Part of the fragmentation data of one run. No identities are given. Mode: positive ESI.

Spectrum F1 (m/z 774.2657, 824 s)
very strong (50-100%) at m/z 149.0446, 221.0840.
strong (15-50%) at m/z 73.0466, 222.0849, 225.0427, 239.0942, 281.0512.
medium (4-15%) at m/z 209.0118, 223.0816, 282.0517.

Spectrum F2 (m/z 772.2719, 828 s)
very strong (50-100%) at m/z 149.0449, 221.0844, 360.2373.
strong (15-50%) at m/z 225.0431, 239.0945, 281.0511, 295.1033, 299.0619, 361.2386.
medium (4-15%) at m/z 227.0223.

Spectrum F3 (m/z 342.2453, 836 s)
very strong (50-100%) at m/z 75.0260.
strong (15-50%) at m/z 117.0728, 301.1411.

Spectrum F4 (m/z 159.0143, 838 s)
very strong (50-100%) at m/z 156.2041.
strong (15-50%) at m/z 148.8811.
medium (4-15%) at m/z 50.9998, 82.9591, 92.0525, 114.0904, 118.0318.

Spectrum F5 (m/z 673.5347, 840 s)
very strong (50-100%) at m/z 75.0260.
strong (15-50%) at m/z 117.0729, 286.2191.
medium (4-15%) at m/z 93.0365, 304.2297, 328.2657.

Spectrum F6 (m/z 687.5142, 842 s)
very strong (50-100%) at m/z 75.0260.
strong (15-50%) at m/z 117.0728.
medium (4-15%) at m/z 93.0363, 226.1802, 286.2190, 304.2289, 328.2654.

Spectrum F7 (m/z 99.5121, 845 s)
very strong (50-100%) at m/z 55.0543, 83.0853, 96.3296.
strong (15-50%) at m/z 71.6492, 84.2766, 86.1812, 87.7581, 92.6535, 94.5172, 97.2525.

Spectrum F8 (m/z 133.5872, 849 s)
very strong (50-100%) at m/z 89.0017, 117.9594.
strong (15-50%) at m/z 79.9965, 119.9569.
medium (4-15%) at m/z 80.9952, 90.0003, 101.0103, 118.9598, 119.0928, 129.9591.

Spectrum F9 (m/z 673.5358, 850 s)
very strong (50-100%) at m/z 75.0260.
strong (15-50%) at m/z 117.0729, 286.2199.
medium (4-15%) at m/z 93.0366, 304.2309, 328.2665.

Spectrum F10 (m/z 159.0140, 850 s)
very strong (50-100%) at m/z 117.9594.
strong (15-50%) at m/z 118.0317.
medium (4-15%) at m/z 75.0260, 76.9327, 79.9732, 82.0033, 92.0525, 102.0913.

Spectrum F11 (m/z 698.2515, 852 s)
very strong (50-100%) at m/z 221.0844, 225.0429.
strong (15-50%) at m/z 73.0468, 149.0445, 239.0956, 281.0496, 299.0611.
medium (4-15%) at m/z 209.0114, 221.1048, 227.0229.

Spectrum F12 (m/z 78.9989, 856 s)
very strong (50-100%) at m/z 63.9978.
strong (15-50%) at m/z 61.0107.
medium (4-15%) at m/z 59.1460, 68.7678, 73.5691.

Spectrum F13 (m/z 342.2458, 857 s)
very strong (50-100%) at m/z 75.0260.
strong (15-50%) at m/z 301.1426.
medium (4-15%) at m/z 71.9119, 113.8653, 117.0725, 133.9257.

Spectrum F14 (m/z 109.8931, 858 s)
very strong (50-100%) at m/z 72.9371, 77.9987, 87.0040.
strong (15-50%) at m/z 68.9935, 71.9402, 78.9989, 81.0335, 88.0041.
medium (4-15%) at m/z 82.9964, 90.9476.

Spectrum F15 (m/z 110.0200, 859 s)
very strong (50-100%) at m/z 72.9370, 77.9988, 78.9989, 87.0040, 88.0042.
strong (15-50%) at m/z 56.9648, 70.0125, 71.9402, 82.9963, 98.9612.

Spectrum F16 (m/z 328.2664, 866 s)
very strong (50-100%) at m/z 75.0260, 246.8621.
strong (15-50%) at m/z 98.9839, 117.0727, 190.8721, 208.8832, 218.8670, 236.8779, 264.8722.
medium (4-15%) at m/z 243.1495.

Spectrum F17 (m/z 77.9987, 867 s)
very strong (50-100%) at m/z 63.9978.
strong (15-50%) at m/z 61.0108.
medium (4-15%) at m/z 61.1895, 68.1977.

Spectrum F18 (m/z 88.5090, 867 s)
very strong (50-100%) at m/z 61.0285, 70.0650.
strong (15-50%) at m/z 60.0809, 72.0443.

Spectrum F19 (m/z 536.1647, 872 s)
very strong (50-100%) at m/z 149.0444, 281.0511.
strong (15-50%) at m/z 299.0614.
medium (4-15%) at m/z 73.0466, 75.0261, 197.9191, 221.0848, 279.8799, 282.0511, 344.9768.

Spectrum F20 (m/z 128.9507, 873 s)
very strong (50-100%) at m/z 84.0807.
strong (15-50%) at m/z 111.9681.
medium (4-15%) at m/z 112.9665.

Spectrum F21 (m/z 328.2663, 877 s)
very strong (50-100%) at m/z 75.0260, 246.8622.
strong (15-50%) at m/z 98.9841, 117.0727, 190.8721, 208.8829, 218.8672, 236.8779, 264.8725.
medium (4-15%) at m/z 286.2190.

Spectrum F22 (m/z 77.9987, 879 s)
very strong (50-100%) at m/z 63.9978.
strong (15-50%) at m/z 61.0108.

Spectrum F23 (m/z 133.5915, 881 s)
very strong (50-100%) at m/z 117.9595.
strong (15-50%) at m/z 79.9966, 89.0018, 105.0698, 113.9638, 119.9569.
medium (4-15%) at m/z 56.9649, 82.0175, 90.0004, 91.0227.

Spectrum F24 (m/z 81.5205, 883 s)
very strong (50-100%) at m/z 53.0388, 79.0541.
strong (15-50%) at m/z 65.9936.

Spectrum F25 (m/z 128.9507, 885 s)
very strong (50-100%) at m/z 84.0807.
strong (15-50%) at m/z 111.9682.
medium (4-15%) at m/z 112.9666.

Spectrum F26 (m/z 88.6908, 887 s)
very strong (50-100%) at m/z 61.0284, 70.0649, 72.0441.
strong (15-50%) at m/z 50.0577, 58.9640.

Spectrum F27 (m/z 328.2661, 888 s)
very strong (50-100%) at m/z 75.0259, 246.8618.
strong (15-50%) at m/z 98.9839, 190.8719, 208.8827, 218.8668, 236.8765, 264.8725.
medium (4-15%) at m/z 117.0730, 286.2175.

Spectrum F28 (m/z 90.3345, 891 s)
very strong (50-100%) at m/z 56.9650.
strong (15-50%) at m/z 72.0805.
medium (4-15%) at m/z 57.1036, 62.8061, 74.6020.

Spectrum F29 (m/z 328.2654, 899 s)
very strong (50-100%) at m/z 75.0260, 246.8620.
strong (15-50%) at m/z 98.9841, 117.0728, 190.8722, 208.8827, 218.8671, 236.8776, 264.8731, 286.2200.

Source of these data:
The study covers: Aspergillaceae sp., Meruliaceae sp.
Mass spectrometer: Q Exactive Plus
Study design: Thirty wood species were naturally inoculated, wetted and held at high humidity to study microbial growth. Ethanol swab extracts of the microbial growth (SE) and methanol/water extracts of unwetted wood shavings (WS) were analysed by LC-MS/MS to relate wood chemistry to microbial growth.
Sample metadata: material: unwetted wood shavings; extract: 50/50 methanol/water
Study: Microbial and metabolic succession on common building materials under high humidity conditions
